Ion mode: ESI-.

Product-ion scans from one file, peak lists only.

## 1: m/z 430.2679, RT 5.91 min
<429.2646, 10000>, <430.2679, 3098>

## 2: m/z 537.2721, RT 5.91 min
<491.2665, 10000>, <478.2939, 9814>, <253.2174, 5952>, <202.0788, 1133>

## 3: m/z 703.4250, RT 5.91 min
<640.4295, 10000>, <641.4330, 717>, <470.2617, 670>, <214.1196, 536>, <202.0788, 430>, <196.1092, 427>
<88.0404, 323>

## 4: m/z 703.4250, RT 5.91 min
<703.4254, 10000>, <640.4295, 3242>, <202.0788, 1492>

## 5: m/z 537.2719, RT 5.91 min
<491.2668, 10000>, <478.2941, 5215>, <253.2176, 4797>, <202.0788, 2769>

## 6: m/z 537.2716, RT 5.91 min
<491.2664, 10000>, <478.2939, 7769>, <253.2174, 5347>, <202.0788, 1643>, <537.2683, 1250>

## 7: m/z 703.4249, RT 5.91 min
<640.4296, 10000>, <641.4318, 695>, <470.2620, 694>, <214.1199, 589>, <196.1091, 484>, <202.0788, 434>

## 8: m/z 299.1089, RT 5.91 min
<299.1090, 10000>

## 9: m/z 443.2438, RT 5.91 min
<443.2438, 10000>

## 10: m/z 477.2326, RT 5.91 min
<477.2323, 10000>, <475.2337, 391>

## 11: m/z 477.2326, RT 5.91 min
<280.2363, 10000>, <279.2328, 3860>, <202.0788, 1990>, <78.9590, 881>, <61.9884, 812>, <140.0117, 326>
<214.0490, 265>, <203.0818, 255>

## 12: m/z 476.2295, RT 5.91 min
<279.2330, 10000>, <202.0788, 1459>, <61.9884, 745>, <78.9590, 559>, <214.0485, 318>, <140.0122, 255>

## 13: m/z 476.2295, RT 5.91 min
<61.9883, 10000>, <202.0788, 464>, <96.9599, 311>, <279.2325, 211>

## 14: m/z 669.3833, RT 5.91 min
<669.3830, 10000>, <606.3870, 1582>, <202.0788, 677>

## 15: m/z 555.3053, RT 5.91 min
<555.3054, 10000>

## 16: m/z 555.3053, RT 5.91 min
<61.9885, 10000>, <555.3057, 4802>, <202.0788, 568>, <478.2936, 414>

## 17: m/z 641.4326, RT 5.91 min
<640.4294, 10000>, <641.4327, 3623>

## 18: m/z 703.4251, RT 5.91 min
<703.4251, 10000>, <491.2664, 3857>, <537.2719, 3069>, <669.3834, 2474>, <518.1669, 2052>, <492.2703, 1195>
<538.2771, 1047>, <670.3854, 809>, <671.3887, 207>

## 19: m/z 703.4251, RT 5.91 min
<640.4295, 10000>, <641.4318, 745>, <470.2617, 702>, <214.1197, 551>, <196.1090, 511>, <202.0788, 412>
<88.0404, 271>

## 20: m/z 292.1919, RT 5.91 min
<292.1919, 10000>

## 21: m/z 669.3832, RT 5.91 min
<606.3875, 10000>

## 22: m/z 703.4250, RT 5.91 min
<640.4301, 10000>

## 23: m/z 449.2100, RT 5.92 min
<449.2100, 10000>

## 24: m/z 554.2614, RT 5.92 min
<554.2612, 10000>

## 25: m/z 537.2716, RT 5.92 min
<478.2942, 10000>, <253.2175, 6030>, <491.2665, 3630>, <537.2708, 856>

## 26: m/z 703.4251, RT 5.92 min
<640.4301, 10000>, <641.4327, 791>, <202.0788, 616>, <470.2622, 554>, <703.4288, 541>, <214.1198, 464>
<196.1092, 390>

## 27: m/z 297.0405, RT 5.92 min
<297.0405, 10000>

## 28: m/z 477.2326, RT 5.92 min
<280.2366, 10000>, <279.2331, 3799>, <202.0788, 1646>, <61.9884, 575>, <53.0320, 470>, <214.0482, 306>

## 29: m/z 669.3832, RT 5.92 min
<669.3821, 10000>, <606.3872, 1387>, <202.0788, 762>

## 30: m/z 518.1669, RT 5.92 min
<518.1669, 10000>

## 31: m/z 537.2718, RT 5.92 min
<491.2664, 10000>, <537.2719, 7847>, <492.2660, 2502>, <390.3224, 2040>, <493.2635, 847>

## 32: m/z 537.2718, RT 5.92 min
<491.2668, 10000>, <478.2942, 7949>, <253.2175, 7666>, <202.0788, 2664>, <78.9591, 2224>

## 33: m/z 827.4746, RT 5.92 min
<827.4744, 10000>

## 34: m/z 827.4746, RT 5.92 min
<413.2329, 10000>, <343.2273, 5708>, <279.2327, 2854>, <341.2113, 2598>, <767.5421, 2493>, <280.2362, 1102>
<766.5385, 974>, <202.0788, 762>, <385.2379, 655>, <325.2151, 649>, <414.2361, 505>, <351.2321, 392>
<395.2227, 325>, <344.2312, 304>

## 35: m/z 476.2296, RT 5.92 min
<279.2330, 10000>, <202.0788, 1343>, <61.9884, 529>, <52.9205, 358>, <214.0483, 278>

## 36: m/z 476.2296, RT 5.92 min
<61.9885, 10000>, <202.0788, 824>, <279.2332, 600>

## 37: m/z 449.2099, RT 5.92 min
<449.2096, 10000>, <202.0788, 1914>

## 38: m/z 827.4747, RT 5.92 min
<413.2334, 10000>, <767.5430, 1968>, <343.2277, 1711>, <279.2331, 1654>, <385.2382, 917>, <766.5394, 762>
<280.2365, 682>, <414.2369, 508>, <395.2226, 421>, <202.0788, 315>, <325.2549, 306>

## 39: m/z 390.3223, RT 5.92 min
<390.3224, 10000>

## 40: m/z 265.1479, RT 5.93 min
<265.1479, 10000>
